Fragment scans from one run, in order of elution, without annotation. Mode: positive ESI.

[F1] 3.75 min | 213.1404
strong (>30%): 105.0312 149.0573
medium (5-30%): 106.0354 111.0339 113.0133 129.0442 150.0604
weak (<5%): 90.9029

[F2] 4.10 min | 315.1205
strong (>30%): 105.0315 149.0574
medium (5-30%): 150.0603

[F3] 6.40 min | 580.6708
strong (>30%): 580.6718
medium (5-30%): 133.0854 451.2450 578.6702 578.9976

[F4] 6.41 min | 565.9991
strong (>30%): 565.9974
medium (5-30%): 89.0575 133.0838 247.2081 331.1717 407.2093 507.2796 563.9939 564.3299

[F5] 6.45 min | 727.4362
strong (>30%): 727.4352
weak (<5%): 89.0564 133.0837 146.0914 247.2017 291.2325 684.8796 724.4289

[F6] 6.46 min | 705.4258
strong (>30%): 705.4216
weak (<5%): 121.0638 124.0783 133.0845 177.1077 291.2297 365.1416 644.0111 702.9127

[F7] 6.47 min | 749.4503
strong (>30%): 749.4485
medium (5-30%): 89.0590 177.1096
weak (<5%): 247.2029 337.1065

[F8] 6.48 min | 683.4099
strong (>30%): 683.4076
weak (<5%): 133.0843 247.2018 365.1378 367.1432 419.2171 680.3983 680.9052 681.4401

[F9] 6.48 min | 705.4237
strong (>30%): 705.4238
weak (<5%): 89.0564 133.0825 177.1096 247.1416

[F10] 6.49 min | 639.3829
strong (>30%): 639.3819
weak (<5%): 133.0831 177.1102 247.2062 596.3264 636.3759

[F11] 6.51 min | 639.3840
strong (>30%): 639.3826
weak (<5%): 133.0833 329.1645 608.3425 636.3751 636.4455 636.8749

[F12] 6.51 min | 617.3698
strong (>30%): 540.0037 617.3690
medium (5-30%): 331.9557 349.9653 351.9603 393.9716 413.9800 415.9750 455.9846 475.9913 477.9911 558.0175
weak (<5%): 125.9872 248.9812 269.9353 289.9421 290.9256 291.9420 329.9560 333.9505 352.9427 353.9532 371.9631 391.9795 395.9671 411.9840 457.9811 614.3716

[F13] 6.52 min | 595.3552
strong (>30%): 595.3546
weak (<5%): 133.0859 592.3541 592.4125

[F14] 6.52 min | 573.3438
strong (>30%): 573.3425
medium (5-30%): 177.1118
weak (<5%): 291.2278 337.1053 365.1293 570.3290

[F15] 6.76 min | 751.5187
strong (>30%): 751.5211

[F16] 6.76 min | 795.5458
strong (>30%): 795.5471

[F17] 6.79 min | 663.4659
strong (>30%): 663.4669

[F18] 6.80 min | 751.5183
strong (>30%): 751.5201

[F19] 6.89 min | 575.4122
strong (>30%): 575.4126
weak (<5%): 337.1055

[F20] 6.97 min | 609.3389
strong (>30%): 607.3237 609.3392

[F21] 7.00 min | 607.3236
strong (>30%): 607.3231
medium (5-30%): 605.3086

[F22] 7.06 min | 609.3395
strong (>30%): 609.3405
medium (5-30%): 607.3256

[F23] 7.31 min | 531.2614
strong (>30%): 531.2621
medium (5-30%): 319.1080 375.1721 376.1742
weak (<5%): 263.0426 320.1139 431.2345 432.2397 487.2988

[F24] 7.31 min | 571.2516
strong (>30%): 531.2609
medium (5-30%): 525.2440 532.2643 543.2563 561.2681 571.2486
weak (<5%): 509.2734 510.2751 515.1812 526.2515 533.2687 544.2654 545.2594 549.2722 562.2767

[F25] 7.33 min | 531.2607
strong (>30%): 531.2598
medium (5-30%): 319.1090 375.1708 376.1753
weak (<5%): 263.0450 264.0564 319.0744 320.1105 377.1749 431.2296 432.2375 487.2977

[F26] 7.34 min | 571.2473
strong (>30%): 531.2617 532.2645
medium (5-30%): 509.2762 525.2457 543.2546 544.2605 561.2617 571.2471
weak (<5%): 526.2458 533.2672 549.2634 562.2687

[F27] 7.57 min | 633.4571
strong (>30%): 633.4559
medium (5-30%): 519.2600
weak (<5%): 520.2712

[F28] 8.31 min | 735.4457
strong (>30%): 735.4464
weak (<5%): 219.1750 457.2491 733.4249

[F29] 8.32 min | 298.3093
strong (>30%): 298.3094
medium (5-30%): 116.1038

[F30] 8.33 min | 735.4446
strong (>30%): 735.4459
medium (5-30%): 733.4288

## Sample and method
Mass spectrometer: maXis
Run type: blank
Method: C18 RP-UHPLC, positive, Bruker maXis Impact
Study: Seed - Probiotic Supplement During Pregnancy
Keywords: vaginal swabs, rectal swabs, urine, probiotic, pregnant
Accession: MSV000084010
